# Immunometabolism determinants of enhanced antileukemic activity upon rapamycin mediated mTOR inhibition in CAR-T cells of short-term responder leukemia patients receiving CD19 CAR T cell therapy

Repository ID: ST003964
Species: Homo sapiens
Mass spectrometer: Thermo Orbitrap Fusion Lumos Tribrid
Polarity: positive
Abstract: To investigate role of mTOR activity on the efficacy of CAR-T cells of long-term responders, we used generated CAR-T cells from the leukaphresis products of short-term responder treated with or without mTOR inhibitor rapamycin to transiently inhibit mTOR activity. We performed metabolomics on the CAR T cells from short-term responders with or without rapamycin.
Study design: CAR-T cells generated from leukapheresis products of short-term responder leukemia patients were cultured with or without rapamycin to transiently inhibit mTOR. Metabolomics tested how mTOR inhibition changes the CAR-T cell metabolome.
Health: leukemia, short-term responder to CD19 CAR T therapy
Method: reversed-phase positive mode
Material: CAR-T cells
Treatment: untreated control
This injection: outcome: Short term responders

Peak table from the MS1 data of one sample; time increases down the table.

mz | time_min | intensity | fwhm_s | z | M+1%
449.3990 | 16.20 | 5.3e5 | 11 | - | -
423.2755 | 16.20 | 4.9e5 | 7 | - | -
492.2805 | 16.21 | 1.1e6 | 114 | - | -
286.1650 | 16.21 | 8.2e5 | 107 | - | -
169.1223 | 16.21 | 7.0e5 | 41 | - | -
337.2026 | 16.21 | 7.0e5 | 11 | - | -
488.2855 | 16.21 | 6.2e5 | 4 | - | -
593.4419 | 16.21 | 6.2e5 | 5 | - | -
427.2690 | 16.21 | 6.0e5 | 4 | - | -
185.1172 | 16.21 | 5.6e5 | 7 | - | -
161.1324 | 16.21 | 5.2e5 | 8 | - | -
405.2671 | 16.21 | 4.7e5 | 6 | - | -
711.5055 | 16.22 | 1.2e6 | 5 | - | -
227.1280 | 16.22 | 1.2e6 | 214 | - | -
191.1067 | 16.22 | 5.8e5 | 5 | - | -
347.2250 | 16.22 | 5.7e5 | 2 | - | -
297.2062 | 16.22 | 5.1e5 | 13 | - | -
300.2535 | 16.22 | 4.8e5 | 5 | - | -
439.2705 | 16.22 | 4.7e5 | 8 | - | -
388.2548 | 16.22 | 4.3e5 | 5 | - | -
766.5371 | 16.23 | 7.8e5 | 25 | - | -
374.2898 | 16.23 | 6.4e5 | 4 | - | -
354.2849 | 16.23 | 6.0e5 | 3 | - | -
239.1491 | 16.24 | 7.4e5 | 23 | - | -
532.3119 | 16.24 | 4.7e5 | 4 | - | -
194.1176 | 16.25 | 9.3e5 | 26 | - | -
370.1919 | 16.25 | 6.1e5 | 8 | - | -
321.1681 | 16.25 | 5.5e5 | 8 | - | -
312.1503 | 16.25 | 5.2e5 | 5 | - | -
248.1702 | 16.27 | 6.3e5 | 4 | - | -
430.2796 | 16.27 | 6.3e5 | 4 | - | -
407.2423 | 16.27 | 5.4e5 | 5 | - | -
260.1493 | 16.28 | 1.2e6 | 102 | - | -
157.0859 | 16.28 | 7.5e5 | 115 | - | -
554.4783 | 16.28 | 7.3e5 | 21 | - | -
518.3327 | 16.28 | 5.3e5 | 7 | - | -
513.2305 | 16.28 | 5.0e5 | 12 | - | -
121.0886 | 16.28 | 1.7e6 | 104 | - | -
124.1030 | 16.28 | 5.2e5 | 16 | - | -
550.3226 | 16.28 | 5.0e5 | 7 | - | -
122.1012 | 16.29 | 1.8e6 | 10 | - | -
559.4342 | 16.29 | 6.5e5 | 6 | - | -
249.1485 | 16.30 | 8.9e5 | 76 | - | -
552.5350 | 16.30 | 8.1e5 | 14 | - | -
547.2724 | 16.30 | 8.0e5 | 12 | - | -
430.2436 | 16.30 | 7.2e5 | 8 | - | -
745.5585 | 16.30 | 5.2e5 | 7 | - | -
513.3872 | 16.32 | 1.3e6 | 5 | - | -
485.2355 | 16.32 | 1.2e6 | 35 | - | -
577.4440 | 16.32 | 6.5e5 | 4 | - | -
425.1785 | 16.32 | 6.1e5 | 10 | - | -
537.2672 | 16.32 | 6.1e5 | 5 | - | -
161.1325 | 16.32 | 6.0e5 | 7 | - | -
343.2114 | 16.32 | 5.9e5 | 7 | - | -
571.2727 | 16.32 | 5.7e5 | 4 | - | -
426.2184 | 16.32 | 5.1e5 | 5 | - | -
685.4353 | 16.32 | 1.2e6 | 8 | 1 | 54
431.1889 | 16.32 | 9.1e5 | 6 | - | -
419.1889 | 16.32 | 7.3e5 | 8 | - | -
451.2309 | 16.32 | 7.2e5 | 18 | - | -
341.3052 | 16.32 | 7.0e5 | 2 | - | -
398.1869 | 16.32 | 6.6e5 | 4 | - | -
615.3354 | 16.32 | 5.7e5 | 6 | - | -
511.2515 | 16.33 | 1.2e6 | 11 | - | -
495.2568 | 16.33 | 1.2e6 | 9 | - | -
351.2162 | 16.33 | 1.0e6 | 88 | - | -
471.2577 | 16.33 | 7.6e5 | 7 | - | -
289.1648 | 16.33 | 7.1e5 | 5 | - | -
519.4029 | 16.33 | 7.1e5 | 3 | - | -
545.2565 | 16.33 | 6.3e5 | 3 | - | -
473.2357 | 16.34 | 1.8e6 | 10 | - | -
513.8889 | 16.34 | 1.1e6 | 4 | - | -
381.2978 | 16.34 | 9.9e5 | 4 | - | -
416.3525 | 16.34 | 9.2e5 | 3 | - | -
491.3733 | 16.34 | 8.7e5 | 11 | - | -
483.2201 | 16.34 | 8.4e5 | 19 | - | -
460.2230 | 16.34 | 8.1e5 | 5 | - | -
535.2720 | 16.34 | 8.0e5 | 6 | - | -
381.1521 | 16.34 | 7.0e5 | 11 | - | -
559.5162 | 16.34 | 7.0e5 | 8 | - | -
733.5592 | 16.34 | 5.5e5 | 6 | - | -
404.1976 | 16.34 | 5.4e5 | 4 | - | -
307.1522 | 16.35 | 1.1e6 | 40 | - | -
351.1413 | 16.35 | 6.7e5 | 5 | - | -
547.4336 | 16.35 | 6.4e5 | 6 | - | -
502.2691 | 16.35 | 5.8e5 | 5 | - | -
279.2317 | 16.35 | 5.7e5 | 13 | - | -
299.0620 | 16.36 | 1.3e6 | 6 | - | -
308.0259 | 16.36 | 1.1e6 | 6 | - | -
437.2538 | 16.36 | 6.5e5 | 12 | - | -
525.2675 | 16.36 | 6.0e5 | 14 | - | -
611.1677 | 16.37 | 1.3e6 | 4 | - | -
577.1260 | 16.37 | 1.1e6 | 4 | - | -
648.4255 | 16.37 | 9.8e5 | 17 | - | -
475.2513 | 16.37 | 8.6e5 | 24 | - | -
400.2023 | 16.37 | 7.6e5 | 6 | - | -
146.9770 | 16.37 | 6.1e5 | 3 | - | -
593.1576 | 16.38 | 1.5e6 | 5 | 1 | 52
538.5385 | 16.38 | 1.2e6 | 9 | - | -
256.1544 | 16.38 | 9.2e5 | 103 | - | -
612.1685 | 16.38 | 8.5e5 | 3 | - | -
297.0827 | 16.38 | 8.0e5 | 4 | - | -
462.3061 | 16.38 | 7.4e5 | 14 | - | -
235.1326 | 16.38 | 7.1e5 | 24 | - | -
319.1944 | 16.38 | 6.9e5 | 7 | - | -
554.4778 | 16.38 | 6.4e5 | 5 | - | -
213.1485 | 16.38 | 5.9e5 | 6 | - | -
366.2482 | 16.38 | 5.9e5 | 9 | - | -
203.2200 | 16.38 | 5.1e5 | 5 | - | -
426.2703 | 16.39 | 7.3e5 | 7 | - | -
480.2805 | 16.39 | 5.9e5 | 7 | - | -
537.3048 | 16.39 | 5.5e5 | 5 | - | -
265.1793 | 16.39 | 5.1e5 | 5 | - | -
745.5574 | 16.39 | 5.1e5 | 3 | - | -
150.0913 | 16.40 | 1.9e6 | 107 | - | -
133.1011 | 16.40 | 1.0e6 | 150 | - | -
379.2102 | 16.40 | 8.4e5 | 24 | - | -
703.2136 | 16.40 | 6.8e5 | 28 | - | -
451.2685 | 16.40 | 6.7e5 | 16 | - | -
239.1491 | 16.40 | 6.2e5 | 8 | - | -
287.1481 | 16.40 | 6.2e5 | 18 | - | -
791.5394 | 16.40 | 6.0e5 | 12 | - | -
479.4820 | 16.41 | 1.2e6 | 7 | - | -
498.4516 | 16.41 | 8.8e5 | 16 | - | -
147.1168 | 16.41 | 6.9e5 | 19 | - | -
145.1699 | 16.41 | 6.0e5 | 10 | - | -
518.3325 | 16.41 | 5.3e5 | 4 | - | -
349.1995 | 16.42 | 7.2e5 | 20 | - | -
346.1858 | 16.42 | 7.0e5 | 5 | - | -
290.1964 | 16.42 | 6.2e5 | 17 | - | -
589.2826 | 16.42 | 5.9e5 | 6 | - | -
314.1964 | 16.42 | 5.0e5 | 4 | - | -
258.1700 | 16.43 | 1.0e6 | 30 | - | -
481.4252 | 16.43 | 1.0e6 | 18 | - | -
1223.3400 | 16.43 | 9.6e5 | 39 | 1 | 74
778.2297 | 16.43 | 8.1e5 | 10 | - | -
388.2019 | 16.43 | 6.9e5 | 4 | - | -
197.1537 | 16.43 | 5.0e5 | 3 | - | -
122.1015 | 16.45 | 1.0e6 | 7 | - | -
225.1487 | 16.45 | 5.7e5 | 10 | - | -
681.4269 | 16.47 | 1.5e6 | 6 | - | -
503.4075 | 16.47 | 1.3e6 | 14 | - | -
337.2001 | 16.47 | 7.7e5 | 10 | - | -
161.1325 | 16.47 | 5.8e5 | 3 | - | -
427.2687 | 16.47 | 5.5e5 | 3 | - | -
456.2284 | 16.47 | 5.4e5 | 4 | - | -
432.2956 | 16.47 | 5.3e5 | 6 | - | -
191.1068 | 16.47 | 4.5e5 | 5 | - | -
698.4543 | 16.48 | 6.5e5 | 4 | - | -
337.1258 | 16.48 | 5.7e5 | 12 | - | -
587.3041 | 16.48 | 5.5e5 | 8 | - | -
167.0703 | 16.48 | 5.2e5 | 3 | - | -
1221.3432 | 16.49 | 1.4e6 | 38 | - | -
507.4408 | 16.49 | 8.3e5 | 6 | - | -
547.4336 | 16.49 | 7.3e5 | 10 | - | -
598.5047 | 16.49 | 7.2e5 | 5 | - | -
255.1955 | 16.49 | 7.1e5 | 23 | - | -
506.2959 | 16.49 | 6.4e5 | 5 | - | -
235.1694 | 16.50 | 6.2e5 | 13 | - | -
383.2424 | 16.50 | 6.2e5 | 12 | - | -
423.2746 | 16.50 | 5.6e5 | 6 | - | -
337.2738 | 16.50 | 5.5e5 | 12 | - | -
461.3608 | 16.50 | 4.7e5 | 5 | - | -
481.2782 | 16.51 | 8.6e5 | 58 | - | -
336.3259 | 16.51 | 7.3e5 | 3 | - | -
105.9537 | 16.51 | 6.8e5 | 2 | - | -
283.1904 | 16.51 | 6.2e5 | 9 | - | -
372.2380 | 16.51 | 4.7e5 | 5 | - | -
467.2620 | 16.52 | 1.4e6 | 39 | - | -
710.4898 | 16.52 | 9.7e5 | 9 | - | -
248.1701 | 16.52 | 5.7e5 | 6 | - | -
291.1205 | 16.52 | 5.5e5 | 4 | - | -
339.2161 | 16.52 | 5.4e5 | 4 | - | -
297.1694 | 16.53 | 1.1e6 | 106 | - | -
852.2486 | 16.53 | 9.1e5 | 23 | - | -
543.2775 | 16.53 | 5.6e5 | 6 | - | -
1149.3216 | 16.54 | 1.8e6 | 36 | - | -
437.2147 | 16.54 | 1.4e6 | 35 | - | -
122.0924 | 16.54 | 1.3e6 | 5 | - | -
239.1278 | 16.54 | 1.3e6 | 104 | - | -
323.1847 | 16.54 | 1.2e6 | 32 | - | -
411.2363 | 16.54 | 9.1e5 | 26 | - | -
465.2462 | 16.54 | 8.8e5 | 42 | - | -
403.2315 | 16.54 | 7.6e5 | 18 | - | -
214.2529 | 16.54 | 6.5e5 | 23 | - | -
534.3270 | 16.54 | 6.5e5 | 11 | - | -
510.2909 | 16.54 | 6.3e5 | 5 | - | -
213.1485 | 16.54 | 5.9e5 | 10 | - | -
599.3405 | 16.54 | 5.6e5 | 10 | - | -
682.4590 | 16.55 | 1.4e6 | 5 | - | -
687.4142 | 16.55 | 1.1e6 | 6 | - | -
151.0754 | 16.55 | 7.4e5 | 24 | - | -
311.2218 | 16.55 | 6.6e5 | 4 | - | -
319.1948 | 16.55 | 6.1e5 | 4 | - | -
545.4541 | 16.55 | 6.0e5 | 4 | - | -
299.1853 | 16.55 | 5.6e5 | 9 | - | -
124.1031 | 16.55 | 4.8e5 | 12 | - | -
695.4426 | 16.56 | 1.6e6 | 8 | 1 | 44
505.4614 | 16.56 | 8.7e5 | 23 | - | -
363.1780 | 16.56 | 7.0e5 | 5 | - | -
431.1884 | 16.56 | 6.7e5 | 8 | - | -
161.0960 | 16.56 | 6.7e5 | 16 | - | -
455.2636 | 16.56 | 6.5e5 | 20 | - | -
465.2839 | 16.56 | 6.4e5 | 23 | - | -
555.2773 | 16.56 | 1.1e6 | 27 | - | -
335.1832 | 16.56 | 8.3e5 | 26 | - | -
489.4662 | 16.56 | 7.8e5 | 8 | - | -
541.2619 | 16.56 | 7.7e5 | 22 | - | -
725.5291 | 16.56 | 7.0e5 | 11 | - | -
556.1720 | 16.56 | 6.2e5 | 7 | - | -
361.1838 | 16.56 | 5.1e5 | 7 | - | -
421.2203 | 16.58 | 7.9e5 | 44 | - | -
926.2638 | 16.58 | 7.9e5 | 24 | - | -
479.2620 | 16.58 | 7.0e5 | 27 | - | -
425.1785 | 16.58 | 5.4e5 | 8 | - | -
209.1536 | 16.58 | 5.4e5 | 11 | - | -
1002.2690 | 16.59 | 8.7e5 | 6 | - | -
386.1866 | 16.59 | 8.2e5 | 29 | - | -
487.2150 | 16.59 | 6.9e5 | 5 | - | -
543.3139 | 16.59 | 6.8e5 | 11 | - | -
221.1538 | 16.59 | 6.3e5 | 10 | - | -
552.5346 | 16.59 | 6.2e5 | 11 | - | -
584.5237 | 16.59 | 5.7e5 | 4 | - | -
401.1571 | 16.59 | 5.1e5 | 3 | - | -
507.4768 | 16.60 | 1.6e6 | 10 | 1 | 53
272.1494 | 16.60 | 1.4e6 | 35 | - | -
524.5035 | 16.60 | 1.2e6 | 8 | - | -
122.1003 | 16.60 | 8.8e5 | 2 | - | -
607.3903 | 16.60 | 7.1e5 | 9 | - | -
1150.3196 | 16.60 | 1.3e6 | 34 | - | -
299.1479 | 16.60 | 1.1e6 | 34 | - | -
850.2505 | 16.60 | 1.0e6 | 47 | 1 | 81
529.4593 | 16.60 | 9.4e5 | 8 | - | -
766.5360 | 16.60 | 7.9e5 | 8 | - | -
449.2520 | 16.60 | 6.4e5 | 7 | - | -
145.1700 | 16.60 | 6.0e5 | 5 | - | -
433.4036 | 16.60 | 5.7e5 | 2 | - | -
302.1599 | 16.61 | 6.1e5 | 29 | - | -
339.1785 | 16.62 | 1.6e6 | 27 | - | -
481.2408 | 16.62 | 1.6e6 | 39 | - | -
439.3394 | 16.62 | 1.3e6 | 9 | - | -
1001.2800 | 16.62 | 1.1e6 | 35 | - | -
281.1744 | 16.62 | 9.5e5 | 35 | - | -
502.2694 | 16.62 | 8.3e5 | 4 | - | -
349.1988 | 16.62 | 7.4e5 | 6 | - | -
460.2230 | 16.62 | 7.3e5 | 10 | - | -
537.2673 | 16.62 | 6.7e5 | 18 | - | -
563.5758 | 16.62 | 6.4e5 | 9 | - | -
293.1364 | 16.63 | 1.2e6 | 29 | - | -
152.1070 | 16.63 | 8.1e5 | 30 | - | -
437.2530 | 16.63 | 8.0e5 | 9 | - | -
927.2589 | 16.63 | 6.3e5 | 4 | - | -
603.5339 | 16.63 | 5.9e5 | 4 | - | -
456.2286 | 16.63 | 5.8e5 | 15 | - | -
453.2467 | 16.64 | 1.1e6 | 41 | - | -
325.1258 | 16.64 | 8.3e5 | 38 | - | -
253.1048 | 16.64 | 7.8e5 | 10 | - | -
758.2204 | 16.64 | 6.3e5 | 11 | 1 | 71
271.1154 | 16.65 | 1.6e6 | 23 | - | -
178.1227 | 16.65 | 1.2e6 | 47 | - | -
491.4073 | 16.65 | 1.1e6 | 16 | - | -
279.1580 | 16.65 | 7.9e5 | 34 | - | -
351.1413 | 16.65 | 7.8e5 | 29 | - | -
404.1971 | 16.65 | 7.6e5 | 28 | - | -
191.1066 | 16.65 | 7.2e5 | 4 | - | -
509.2724 | 16.65 | 6.2e5 | 20 | - | -
550.3217 | 16.65 | 5.9e5 | 5 | - | -
1151.3189 | 16.65 | 5.6e5 | 8 | - | -
485.2721 | 16.66 | 1.4e6 | 24 | - | -
413.2663 | 16.66 | 1.2e6 | 5 | - | -
335.2203 | 16.66 | 8.9e5 | 25 | - | -
525.2670 | 16.66 | 7.2e5 | 32 | - | -
314.1662 | 16.66 | 6.9e5 | 14 | - | -
171.1492 | 16.66 | 5.8e5 | 5 | - | -
170.1175 | 16.66 | 5.8e5 | 14 | - | -
359.2060 | 16.66 | 5.4e5 | 7 | - | -
181.0862 | 16.66 | 4.9e5 | 5 | - | -
337.1624 | 16.67 | 2.0e6 | 27 | - | -
353.1940 | 16.67 | 1.7e6 | 40 | - | -
557.2930 | 16.67 | 1.5e6 | 24 | - | -
365.1938 | 16.67 | 1.4e6 | 38 | - | -
359.1677 | 16.67 | 1.3e6 | 37 | - | -
379.1727 | 16.67 | 1.2e6 | 28 | - | -
533.2567 | 16.67 | 1.0e6 | 39 | - | -
1220.3425 | 16.67 | 1.0e6 | 33 | - | -
393.1888 | 16.67 | 1.0e6 | 40 | - | -
403.2315 | 16.67 | 9.3e5 | 16 | - | -
483.2937 | 16.67 | 8.4e5 | 28 | - | -
613.3193 | 16.67 | 8.0e5 | 28 | - | -
391.2838 | 16.67 | 7.9e5 | 8 | - | -
157.0859 | 16.67 | 7.9e5 | 20 | - | -
355.2106 | 16.67 | 7.8e5 | 33 | - | -
244.1544 | 16.67 | 7.7e5 | 98 | - | -
399.2369 | 16.67 | 7.4e5 | 30 | - | -
338.2174 | 16.67 | 7.2e5 | 12 | - | -
554.1756 | 16.67 | 5.8e5 | 9 | - | -
343.2108 | 16.67 | 5.8e5 | 13 | - | -
326.1657 | 16.67 | 5.7e5 | 5 | - | -
704.2118 | 16.67 | 5.6e5 | 8 | - | -
580.6026 | 16.67 | 5.0e5 | 4 | - | -
483.2565 | 16.68 | 2.1e6 | 39 | 1 | 33
345.1520 | 16.68 | 1.7e6 | 37 | - | -
401.2151 | 16.68 | 1.6e6 | 36 | - | -
357.1518 | 16.68 | 1.6e6 | 23 | - | -
413.1783 | 16.68 | 1.3e6 | 27 | - | -
486.4517 | 16.68 | 1.2e6 | 9 | - | -
444.2285 | 16.68 | 1.2e6 | 27 | - | -
529.2617 | 16.68 | 1.1e6 | 25 | - | -
425.2519 | 16.68 | 1.1e6 | 36 | - | -
371.2046 | 16.68 | 1.1e6 | 30 | - | -
539.2829 | 16.68 | 1.1e6 | 39 | - | -
573.2881 | 16.68 | 1.1e6 | 37 | - | -
475.4123 | 16.68 | 1.1e6 | 9 | - | -
499.2881 | 16.68 | 1.0e6 | 37 | - | -
337.1997 | 16.68 | 6.9e5 | 16 | - | -
315.1800 | 16.68 | 6.7e5 | 8 | - | -
603.2989 | 16.68 | 6.4e5 | 8 | - | -
296.1557 | 16.68 | 5.9e5 | 2 | - | -
226.9517 | 16.69 | 1.7e6 | 15 | - | -
1000.2835 | 16.69 | 1.4e6 | 20 | - | -
255.1220 | 16.69 | 1.3e6 | 86 | - | -
423.2361 | 16.69 | 1.2e6 | 38 | - | -
365.1570 | 16.69 | 1.1e6 | 25 | - | -
435.4197 | 16.69 | 9.9e5 | 13 | - | -
431.1888 | 16.69 | 9.7e5 | 5 | - | -
766.5361 | 16.69 | 7.4e5 | 12 | - | -
408.2593 | 16.69 | 7.2e5 | 3 | - | -
510.2912 | 16.69 | 6.6e5 | 10 | - | -
349.1622 | 16.69 | 6.5e5 | 4 | - | -
442.2130 | 16.69 | 6.4e5 | 10 | - | -
411.1992 | 16.70 | 2.1e6 | 38 | - | -
269.1368 | 16.70 | 2.0e6 | 36 | - | -
193.1223 | 16.70 | 1.6e6 | 137 | - | -
267.1206 | 16.70 | 1.5e6 | 31 | - | -
1222.3398 | 16.70 | 1.5e6 | 23 | - | -
345.1893 | 16.70 | 1.4e6 | 46 | - | -
122.1015 | 16.70 | 1.4e6 | 8 | - | -
792.5523 | 16.70 | 1.4e6 | 30 | - | -
197.1172 | 16.70 | 1.3e6 | 34 | - | -
497.2358 | 16.70 | 1.2e6 | 46 | - | -
285.1695 | 16.70 | 1.1e6 | 38 | - | -
790.5373 | 16.70 | 1.1e6 | 40 | - | -
571.3088 | 16.70 | 1.0e6 | 40 | - | -
293.1741 | 16.70 | 9.4e5 | 58 | - | -
407.2044 | 16.70 | 8.7e5 | 38 | - | -
479.4822 | 16.70 | 8.2e5 | 7 | - | -
422.2389 | 16.70 | 7.5e5 | 5 | - | -
219.1381 | 16.70 | 7.4e5 | 35 | - | -
215.1277 | 16.70 | 6.9e5 | 20 | - | -
451.2682 | 16.70 | 6.9e5 | 13 | - | -
463.4145 | 16.70 | 6.3e5 | 10 | - | -
371.3154 | 16.71 | 1.7e6 | 5 | - | -
1076.3011 | 16.71 | 1.3e6 | 28 | - | -
369.2261 | 16.71 | 1.2e6 | 38 | - | -
519.2770 | 16.71 | 7.5e5 | 29 | - | -
764.5223 | 16.71 | 6.5e5 | 7 | - | -
631.3299 | 16.71 | 6.5e5 | 9 | - | -
207.1380 | 16.71 | 6.5e5 | 23 | - | -
599.3406 | 16.71 | 5.9e5 | 9 | - | -
383.1676 | 16.72 | 1.6e6 | 40 | - | -
367.2099 | 16.72 | 1.6e6 | 46 | - | -
471.2198 | 16.72 | 1.5e6 | 27 | - | -
279.1204 | 16.72 | 1.3e6 | 25 | - | -
265.1427 | 16.72 | 1.1e6 | 30 | - | -
427.1939 | 16.72 | 1.1e6 | 24 | - | -
555.3142 | 16.72 | 9.2e5 | 35 | - | -
309.2061 | 16.72 | 9.2e5 | 13 | - | -
265.1047 | 16.72 | 8.5e5 | 32 | - | -
388.2329 | 16.72 | 8.2e5 | 11 | - | -
321.1679 | 16.72 | 8.1e5 | 31 | - | -
301.1644 | 16.72 | 7.8e5 | 32 | - | -
589.3194 | 16.72 | 7.2e5 | 6 | - | -
127.0753 | 16.72 | 7.2e5 | 7 | - | -
545.2569 | 16.72 | 7.0e5 | 11 | - | -
250.1438 | 16.72 | 6.9e5 | 4 | - | -
101.0597 | 16.72 | 6.9e5 | 15 | - | -
547.5087 | 16.72 | 6.0e5 | 6 | - | -
433.4043 | 16.72 | 5.0e5 | 9 | - | -
410.2235 | 16.72 | 5.0e5 | 8 | - | -
501.2670 | 16.73 | 2.2e6 | 35 | - | -
499.2514 | 16.73 | 2.2e6 | 36 | - | -
517.2617 | 16.73 | 2.2e6 | 29 | - | -
327.1786 | 16.73 | 2.1e6 | 32 | - | -
309.1311 | 16.73 | 1.7e6 | 38 | - | -
297.1314 | 16.73 | 1.7e6 | 37 | - | -
441.2463 | 16.73 | 1.6e6 | 29 | - | -
513.2669 | 16.73 | 1.5e6 | 36 | - | -
295.1155 | 16.73 | 1.5e6 | 38 | - | -
468.4410 | 16.73 | 1.5e6 | 12 | - | -
271.1539 | 16.73 | 1.4e6 | 108 | - | -
477.2303 | 16.73 | 1.3e6 | 20 | - | -
251.1268 | 16.73 | 1.2e6 | 49 | - | -
395.1676 | 16.73 | 1.1e6 | 41 | - | -
327.1205 | 16.73 | 1.0e6 | 17 | - | -
473.3965 | 16.73 | 9.7e5 | 10 | - | -
525.3038 | 16.73 | 9.3e5 | 41 | - | -
523.2884 | 16.73 | 8.5e5 | 40 | - | -
451.2305 | 16.73 | 8.0e5 | 26 | - | -
527.2830 | 16.73 | 7.6e5 | 38 | - | -
567.2780 | 16.73 | 7.3e5 | 6 | - | -
